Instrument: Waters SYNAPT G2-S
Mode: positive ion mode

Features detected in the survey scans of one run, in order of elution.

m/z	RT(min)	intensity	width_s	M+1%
292.191	21.52	4.0e2	70	-
723.500	21.58	9.7e2	66	-
759.564	21.58	9.2e2	115	-
786.593	21.58	7.9e2	78	-
371.102	21.58	7.1e2	29	-
175.145	21.58	6.4e2	161	-
371.066	21.58	6.1e2	53	-
664.442	21.58	6.1e2	70	-
227.200	21.58	5.8e2	83	-
737.482	21.58	5.8e2	156	-
799.614	21.58	4.7e2	25	-
512.416	21.58	4.5e2	29	-
357.237	21.58	3.4e2	29	-
841.674	21.66	1.1e3	44	-
707.120	21.66	1.1e3	37	-
801.625	21.66	6.6e2	37	-
381.108	21.66	5.7e2	61	-
457.300	21.66	5.3e2	144	-
354.285	21.66	5.2e2	107	-
267.206	21.66	5.1e2	32	-
703.502	21.66	4.9e2	54	-
839.646	21.72	7.6e2	127	-
452.607	21.72	6.7e2	132	-
571.270	21.72	5.7e2	58	-
652.409	21.72	4.7e2	61	-
162.112	21.72	4.1e2	24	-
632.114	21.72	3.9e2	41	-
803.657	21.78	1.1e3	12	-
831.663	21.78	1.0e3	42	-
374.339	21.78	9.2e2	61	-
816.631	21.78	6.9e2	70	-
365.276	21.78	5.8e2	58	-
732.533	21.78	5.7e2	41	-
213.847	21.78	4.9e2	41	-
839.610	21.78	4.7e2	29	-
338.688	21.78	4.7e2	87	-
454.603	21.78	4.7e2	78	-
845.680	21.86	1.1e3	46	-
787.591	21.86	1.0e3	132	-
591.382	21.86	8.1e2	87	-
320.217	21.86	8.0e2	87	-
693.451	21.86	7.8e2	170	-
468.388	21.86	5.4e2	58	-
431.392	21.86	4.9e2	95	-
793.534	21.86	3.4e2	42	-
815.659	21.92	1.2e3	37	-
844.689	21.92	1.0e3	74	-
831.692	21.92	9.7e2	29	-
522.590	21.92	9.3e2	29	-
717.513	21.92	7.5e2	78	-
509.358	21.92	5.8e2	95	-
665.458	21.92	5.4e2	29	-
372.658	21.92	4.9e2	66	-
520.333	21.92	4.6e2	20	-
813.631	22.00	8.5e2	46	-
379.192	22.00	6.4e2	136	-
831.638	22.00	6.2e2	36	-
775.597	22.00	5.3e2	37	-
323.129	22.00	5.1e2	98	-
760.580	22.06	7.6e2	144	-
237.160	22.06	7.6e2	90	-
649.435	22.06	6.1e2	41	-
363.308	22.06	5.9e2	53	-
271.151	22.06	5.3e2	91	-
577.519	22.06	5.0e2	49	-
207.185	22.06	4.4e2	29	-
787.624	22.14	6.4e2	49	-
747.549	22.14	6.1e2	46	-
819.668	22.14	5.7e2	83	-
785.604	22.14	5.6e2	29	-
751.558	22.14	5.5e2	49	-
849.446	22.14	5.3e2	136	-
523.600	22.14	5.1e2	46	-
195.122	22.14	5.0e2	49	-
325.189	22.14	4.0e2	24	-
805.655	22.14	3.9e2	54	-
266.196	22.20	5.5e2	32	-
635.414	22.20	4.9e2	37	-
549.486	22.20	4.4e2	58	-
427.388	22.20	4.4e2	37	-
750.568	22.20	4.3e2	20	-
746.551	22.20	4.1e2	24	-
224.165	22.20	3.7e2	29	-
719.517	22.26	7.2e2	107	-
473.323	22.26	6.2e2	49	-
775.616	22.26	5.7e2	61	-
116.891	22.26	5.5e2	129	-
374.342	22.34	9.0e2	46	-
828.654	22.34	7.6e2	119	-
832.675	22.34	6.3e2	46	-
129.102	22.34	5.0e2	58	-
345.165	22.34	4.3e2	46	-
836.236	22.40	2.2e3	181	-
349.181	22.40	1.3e3	63	-
405.224	22.40	6.4e2	136	-
250.191	22.40	5.9e2	25	-
631.106	22.40	5.6e2	37	-
315.177	22.40	5.6e2	132	-
734.531	22.40	5.4e2	66	-
411.185	22.40	5.3e2	36	-
